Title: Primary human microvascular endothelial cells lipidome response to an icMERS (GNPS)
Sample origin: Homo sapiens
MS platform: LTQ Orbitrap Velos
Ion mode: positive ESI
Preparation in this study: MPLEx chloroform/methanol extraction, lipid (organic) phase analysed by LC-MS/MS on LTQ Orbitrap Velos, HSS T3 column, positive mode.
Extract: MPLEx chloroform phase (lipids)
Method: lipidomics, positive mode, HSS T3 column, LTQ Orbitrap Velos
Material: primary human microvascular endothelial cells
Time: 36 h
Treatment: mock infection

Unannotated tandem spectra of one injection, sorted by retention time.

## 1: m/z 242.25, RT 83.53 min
143.1242 86
179.1700 3
181.1459 2
182.0310 97
183.1140 23
184.1978 100
184.8822 3
196.2154 7
197.2270 2
198.1731 3
200.0343 11
201.9704 4
206.1364 3
224.2262 9
225.2110 14

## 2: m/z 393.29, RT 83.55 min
72.0931 8
96.1010 2
123.1226 2
136.0976 2
149.0896 77
150.0053 80
151.0938 35
155.0742 23
167.0968 12
168.1210 39
169.1005 7
183.0892 2
193.1289 8
257.0591 4
262.2652 2
263.2463 11
279.3474 28
280.2163 71
281.2180 100
311.1723 3
313.1848 3
331.3486 7
333.1874 20
334.2220 3
351.2103 9
357.2291 5
358.4247 3
376.3813 71

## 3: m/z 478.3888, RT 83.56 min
102.1281 5
112.9821 3
132.9345 3
136.8399 3
146.1138 3
164.9438 3
167.9938 22
254.8361 3
263.9020 10
304.9044 19
322.9147 27
357.1612 3
360.8388 32
419.8525 100
438.3168 3

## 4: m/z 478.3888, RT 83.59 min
150.0564 13
157.1216 9
168.0951 17
231.0917 13
238.1870 14
278.1996 11
293.3159 16
302.9101 14
348.3333 17
352.3184 12
380.1689 9
391.2931 17
393.4326 15
404.2450 16
418.3468 46
419.6575 61
420.4149 14
421.4016 17
425.3147 31
433.3919 10
435.0655 9
437.1506 15
442.4157 10
447.2720 40
448.4228 10
460.3166 95
461.3895 100
469.8176 11

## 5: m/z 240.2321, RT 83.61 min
58.9336 3
71.9097 18
113.1091 4
124.0852 8
125.1665 6
130.0930 4
146.1496 3
152.1216 3
153.1409 6
162.1782 2
167.0627 12
168.1841 4
177.0905 3
180.1382 100
181.1860 70
182.0579 59
186.9608 5
194.2386 60
196.0124 9
198.1617 5
200.0997 6
204.2541 6
207.2550 11
213.0903 3
223.2817 36

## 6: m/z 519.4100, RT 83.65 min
179.0719 15
211.9853 13
223.1220 20
239.2130 12
261.1398 19
293.2629 16
295.2527 15
319.9810 29
351.3558 21
371.2667 23
375.1477 13
383.2642 13
385.2220 14
398.3803 12
407.2606 22
416.8394 26
419.3412 18
456.9705 26
459.2487 76
460.0719 12
461.2304 47
462.5642 12
475.2638 31
477.3593 18
483.1758 14
491.9371 27
501.4047 100
502.4288 35

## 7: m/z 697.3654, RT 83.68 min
201.1503 5
295.2142 6
305.2909 13
323.3304 100
340.0689 20
347.4016 7
381.3952 8
397.7305 5
423.4302 5
425.4226 6
486.6615 5
493.1784 10
501.7393 9
557.6033 5
559.5267 6
573.6076 8
580.7474 47
599.5947 15
610.5909 6
621.1440 20
639.5153 23
641.9028 5
661.4428 7
662.4287 6
669.6957 5
678.7446 35
679.6450 52
680.3477 62

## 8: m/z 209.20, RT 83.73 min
149.0424 100
166.9977 53
191.0782 74

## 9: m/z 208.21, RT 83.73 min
207.1950 1
208.1006 1
208.1360 1
208.1695 21
208.2060 100
208.2459 1
208.2640 1

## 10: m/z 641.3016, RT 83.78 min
191.1503 5
237.2792 4
249.2981 8
267.2603 90
270.2922 4
284.2851 5
321.3083 5
325.3266 7
340.0053 20
341.3205 10
342.3623 5
361.2437 3
367.2100 5
373.3490 5
509.3623 8
511.6825 4
524.6835 4
537.0906 4
537.7478 4
544.7560 4
560.1562 5
564.6886 4
581.3759 5
582.2491 3
605.5871 7
606.4928 8
623.1314 24
624.3038 100

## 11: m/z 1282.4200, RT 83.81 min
301.3647 37
377.1051 29
448.3976 48
507.2770 34
657.5220 59
753.6640 32
817.7369 100
835.4965 91
837.9654 58
967.8813 88
1007.1439 30
1011.8029 64
1028.7041 54
1029.7544 49
1030.8795 37
1043.8979 31
1044.7311 44
1089.0667 32
1148.3937 33
1182.4670 56
1185.4709 34
1197.5393 79
1234.5092 33
1236.4342 34
1255.7567 52
1264.2290 66
1265.1167 89
1265.7195 56

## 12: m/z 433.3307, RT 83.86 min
85.0696 56
127.0859 77
141.1139 94
149.0448 26
167.1382 2
275.1816 100
289.1284 100
293.1545 33
307.2256 34
320.9213 6
322.9922 3
375.2998 2
415.4436 7
416.2627 6

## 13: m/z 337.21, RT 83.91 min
119.0858 3
175.0826 11
179.1801 15
193.1837 15
207.1873 9
215.0953 5
267.1666 19
278.3431 18
281.1074 15
283.0143 5
317.9881 6
319.3731 100

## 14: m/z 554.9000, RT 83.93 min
253.2321 4
281.0946 5
293.2217 4
296.3168 9
300.3675 2
313.0758 3
353.7118 3
357.4094 3
434.3546 3
469.5266 7
470.3303 13
473.1656 3
479.3221 2
480.4754 8
494.3319 5
496.3346 9
497.0880 4
511.4001 2
518.7318 3
520.4099 6
536.7068 71
537.9017 100
544.1944 2

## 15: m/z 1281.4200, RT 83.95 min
251.2278 27
270.8982 62
557.7255 31
561.6047 22
573.5782 75
663.8170 34
725.4306 12
917.7599 56
943.9619 24
1029.1039 47
1094.3032 9
1136.5094 16
1139.1168 32
1153.3495 39
1212.3446 41
1221.4463 61
1230.0100 38
1234.7727 15
1252.2839 30
1263.6584 90
1264.6132 100

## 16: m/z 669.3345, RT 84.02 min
151.1293 6
193.1854 3
277.2956 17
283.3539 20
295.3401 77
311.3498 17
329.2504 4
339.3361 3
340.0615 22
369.3498 4
380.7290 4
436.2670 4
498.3814 5
525.3785 3
534.9227 7
538.7928 3
539.7563 3
548.5402 4
550.8399 18
552.6296 20
565.7275 5
583.4208 9
609.3187 7
611.2762 3
613.2746 5
641.6183 4
651.0086 19
652.1581 100

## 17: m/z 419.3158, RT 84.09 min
85.1064 24
113.1282 18
127.0941 78
141.1179 20
149.0894 31
261.1937 32
261.8738 3
265.3186 3
273.8150 3
275.0804 100
279.2441 4
283.8955 2
287.0936 2
289.1645 32
293.2281 40
307.3420 6
333.2503 3
343.2399 3
361.1203 19
363.2783 9
364.4439 3
373.4461 2
378.2330 4
383.0618 4
401.2029 23
402.4002 14
403.2580 3
410.9096 2

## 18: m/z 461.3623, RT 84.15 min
99.1277 45
113.1177 9
141.1397 81
149.0134 15
155.1562 60
167.1730 4
289.0730 100
289.7769 4
303.1334 77
307.1900 43
321.1987 33
403.3312 4
444.3338 2

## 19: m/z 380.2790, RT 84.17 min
97.1116 10
100.0717 10
106.1022 24
107.9835 38
166.1605 5
181.2224 16
191.1860 10
205.1159 6
215.0251 17
238.2710 5
244.2551 22
246.2686 7
247.0648 22
249.1854 8
261.1824 7
268.2469 61
302.1732 15
304.3007 8
309.3085 20
319.9494 7
321.2953 76
322.1284 23
323.1553 6
339.8276 9
345.1591 16
362.2595 73
363.2888 100
365.0452 12

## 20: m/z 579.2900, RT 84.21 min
301.1383 100
560.4997 2
561.4704 3
562.7742 16
571.1038 2

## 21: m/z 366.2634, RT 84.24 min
107.9312 5
134.9598 5
149.9775 5
197.0598 100
209.9689 6
298.2740 6
313.8655 7
366.2640 19

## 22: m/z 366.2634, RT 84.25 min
106.0246 5
125.0847 8
156.0667 5
159.1653 4
173.0881 10
197.1645 17
205.1107 10
212.1810 10
234.9968 6
248.1876 17
251.2278 6
254.1536 6
263.2721 7
279.3444 5
282.1626 15
303.1632 5
304.2914 9
306.2275 18
307.0645 14
308.1530 14
309.1165 23
320.3252 15
322.3148 15
325.2431 8
340.1212 21
348.2255 37
349.3309 100
361.0124 11

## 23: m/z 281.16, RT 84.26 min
99.9372 10
114.0961 10
149.0231 64
150.0267 100
151.0286 98
192.0816 11
193.0939 10
209.1202 11
239.9465 11
281.1627 22

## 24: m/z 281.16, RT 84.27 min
149.0598 10
150.0328 12
151.0444 16
205.1765 20
206.1853 33
207.0997 100
263.2910 11
264.2805 3

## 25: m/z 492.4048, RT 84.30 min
151.1584 23
175.0831 6
238.2100 8
275.2383 17
305.0688 6
309.0763 8
339.3210 6
350.3394 11
360.8937 7
365.1602 9
367.3127 8
373.2682 8
390.3383 8
400.0729 8
418.2456 6
434.4068 10
435.5279 26
436.3735 17
446.8162 30
447.4521 88
450.9717 12
457.5531 12
458.5110 6
460.2597 8
474.4493 39
475.2322 100
476.2176 19
484.7456 9

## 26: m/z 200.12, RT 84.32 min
55.9961 6
103.1341 33
135.1125 9
140.0332 59
154.1905 91
158.0502 8
159.0957 33
167.1854 7
183.2001 100

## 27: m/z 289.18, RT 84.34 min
71.0027 3
105.0343 7
106.1129 85
139.0514 2
149.1705 4
159.0242 13
161.1672 7
166.0683 3
171.1727 26
173.9155 2
177.1105 8
189.2065 6
191.1770 3
205.1320 4
209.1071 7
225.0746 4
227.2312 12
228.2748 15
229.0974 100
230.1020 12
231.2417 3
233.2672 3
247.2985 25
255.2099 9
257.1842 4
271.2181 82
272.2756 15
273.1133 7

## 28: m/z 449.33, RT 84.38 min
141.1643 89
142.1538 78
149.1617 7
151.0163 3
167.1219 4
168.0251 3
288.1643 8
289.1694 39
290.1731 86
291.2565 100
293.1074 2
307.2142 10
308.2971 44
309.3235 40
317.8840 2
349.3311 2
361.3945 3
366.0336 2
389.2707 3
390.1311 4
391.4179 4
431.2471 12
432.3672 8

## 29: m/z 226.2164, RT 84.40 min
57.9872 25
138.1608 15
140.1295 27
153.0728 12
166.1838 91
167.1984 17
168.1319 10
170.0843 9
171.2130 3
180.1921 100
181.1736 10
184.0793 13
185.0446 23
185.9570 5
187.1880 3
209.2180 52
210.1904 11

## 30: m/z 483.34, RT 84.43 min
201.1966 7
221.1794 9
227.1082 16
255.1517 9
315.3803 7
329.2388 44
330.2605 14
339.1632 12
341.2044 20
343.2498 26
372.1667 7
378.3499 7
388.9759 9
391.2084 11
398.9445 6
408.8237 12
423.3502 21
424.3300 18
425.3346 30
430.6873 13
438.2651 20
439.2186 7
441.1097 10
445.3275 10
447.1998 18
465.3999 77
466.4010 100
475.2555 30

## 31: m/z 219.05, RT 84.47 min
141.0898 27
159.0622 38
160.0273 2
161.1788 10
174.1677 3
176.9027 8
178.0456 100
187.1093 7
196.1355 4
201.0522 19

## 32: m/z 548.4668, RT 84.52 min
248.1445 10
265.1808 7
291.1727 9
296.2298 8
305.1977 13
306.2962 17
308.3390 11
311.3051 7
312.3049 8
335.2812 12
380.3259 14
385.4495 12
449.3893 8
461.2590 7
463.4018 13
475.3957 22
478.3163 9
488.4098 7
489.2909 23
490.4789 35
510.2698 7
513.3008 9
518.6328 16
523.1910 10
530.4904 100
531.3863 55
532.0353 25
540.8667 8

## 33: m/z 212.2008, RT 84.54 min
58.0551 48
72.0160 100
124.1566 23
127.1153 6
136.1041 5
138.1819 6
140.0082 16
152.1563 78
153.1080 11
166.1642 34
169.1931 8
170.0583 10
171.0802 21
179.2184 5
195.0989 48

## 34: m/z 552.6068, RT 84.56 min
270.2531 6
296.3535 77
297.3497 18
352.4160 12
496.4488 4
534.6735 100
535.6564 58

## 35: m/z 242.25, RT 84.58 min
143.1155 66
155.9871 5
170.0693 3
182.0756 100
183.0323 18
197.0449 6
200.1707 13
208.2284 6
224.1734 12
225.1172 25

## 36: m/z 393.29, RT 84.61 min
71.0235 13
149.1154 100
150.0845 70
151.0287 29
155.0872 16
167.2056 19
168.1250 9
168.9586 9
182.9702 8
239.2988 9
261.0916 12
262.1586 21
263.2094 14
279.3389 16
280.1260 40
281.1993 89
293.3413 6
305.2634 8
305.8828 5
307.1995 6
331.3844 6
333.1270 18
334.3452 10
335.3262 20
338.0346 5
352.3572 10
375.4005 49
376.3717 71

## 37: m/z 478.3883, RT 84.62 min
93.0590 3
102.1272 5
167.9937 17
250.2483 3
260.7763 3
263.9025 7
281.9133 5
304.9044 28
322.9141 24
360.8394 39
371.4003 5
418.8597 5
419.8525 100
426.3869 4
438.2829 3

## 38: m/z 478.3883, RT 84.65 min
99.1070 8
168.0851 19
177.1185 18
215.1317 7
226.0054 7
247.1133 8
293.3656 19
307.2235 8
318.2192 6
343.3976 8
367.6834 11
391.6719 9
393.2241 16
404.3516 9
406.8941 11
408.3190 9
418.6997 22
419.7534 40
422.4603 10
432.3343 9
433.1830 12
434.2826 7
438.4049 8
446.2415 15
447.5153 24
451.4247 8
460.3768 100
461.3668 81

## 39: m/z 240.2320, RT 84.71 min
111.1511 4
122.1170 3
126.1385 4
141.1544 38
156.1874 3
159.0384 5
170.2212 2
178.9691 6
180.1432 85
181.1724 89
182.0560 82
195.1761 18
196.1139 4
197.2065 10
205.0706 5
206.2121 4
212.1783 2
222.2741 52
223.2743 100

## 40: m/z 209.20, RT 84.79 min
139.1814 6
149.0311 100
167.0180 51
191.0196 88

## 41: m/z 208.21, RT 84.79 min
207.1952 1
208.0996 1
208.1369 1
208.1697 21
208.2061 100

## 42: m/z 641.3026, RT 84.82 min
150.9371 3
253.2569 3
255.1162 3
262.2822 4
267.2531 93
284.2506 4
311.3618 4
312.3325 10
340.1197 41
341.7473 4
387.0852 4
469.3889 3
483.3279 3
492.5066 4
507.5539 3
510.8315 6
524.5640 11
556.9359 6
564.5805 6
569.4084 4
581.3375 11
596.3619 6
605.8176 6
606.4490 4
621.8436 3
623.1898 49
624.3793 100
625.1542 3

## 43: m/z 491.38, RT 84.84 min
137.1608 11
142.9268 7
179.0855 12
181.9138 19
217.1855 15
242.2343 13
249.2340 8
251.2386 7
333.3253 16
339.3984 6
359.4160 7
361.3510 14
373.2271 11
379.2597 25
391.2320 9
408.2017 7
430.3549 7
433.3084 12
434.1812 9
435.3693 54
441.3028 8
459.2569 18
463.7364 10
464.8031 13
473.5431 100
474.4839 20
483.0625 48
485.8235 9

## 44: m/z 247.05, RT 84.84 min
124.0870 100
133.9103 3
149.1579 4
169.9671 23
186.9934 27
187.9775 28
189.1088 3
191.1068 4
205.0050 10
205.9880 7

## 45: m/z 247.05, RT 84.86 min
124.1397 39
186.9794 100
190.9403 4
205.0370 9
229.2047 4
230.0459 19

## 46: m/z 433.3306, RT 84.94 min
85.0961 46
127.0826 79
141.1079 76
149.0180 29
275.1067 100
289.1064 97
293.1910 26
307.1649 29
320.9769 4
373.2442 3
415.3618 4
416.3217 5

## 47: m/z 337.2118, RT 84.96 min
111.1323 6
129.0368 3
159.2032 8
201.1726 10
231.1719 8
235.1705 9
239.0747 6
254.1985 3
266.3235 7
277.2653 30
277.9409 14
292.2473 10
295.1962 8
295.9337 10
301.3215 3
319.3055 100
320.3599 21

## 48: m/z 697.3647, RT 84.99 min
311.3475 36
312.3605 10
323.3277 100
340.1193 43
403.2190 8
407.0509 5
419.2299 5
425.3453 13
469.4034 8
498.5283 7
514.6241 6
522.3384 6
546.7003 5
552.7167 11
567.5612 6
577.4825 10
580.8307 15
583.3123 7
599.6328 14
613.3685 15
638.6480 5
639.7427 9
651.3888 5
662.6733 7
678.1692 7
679.1306 27
679.8383 31
680.5202 66

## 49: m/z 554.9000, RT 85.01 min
201.2132 3
227.2519 3
249.2549 2
253.2593 2
284.2640 3
285.2547 3
309.2733 4
354.3916 8
357.1926 3
383.3866 2
397.1989 2
415.2104 2
455.0395 2
469.3636 9
470.3287 10
494.8193 6
495.4303 4
496.4594 3
497.5497 4
509.5620 5
514.0516 2
519.3948 6
526.2964 2
536.6448 42
537.8096 100
538.6580 3

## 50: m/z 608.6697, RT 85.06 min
296.3490 26
352.4268 31
552.4848 5
590.7855 100
591.7571 58

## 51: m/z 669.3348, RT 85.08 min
207.1281 3
277.3002 8
283.3212 17
295.3171 66
311.3046 16
312.3401 9
340.0871 24
367.3088 3
369.3217 6
396.2590 3
533.0631 5
548.3464 3
549.8179 5
552.7802 25
553.4420 4
565.5085 4
573.5945 4
580.6831 5
586.8326 4
609.5211 4
610.6682 8
611.4420 4
616.3529 3
627.9573 3
634.6910 11
650.9505 22
652.2023 100
652.8778 5
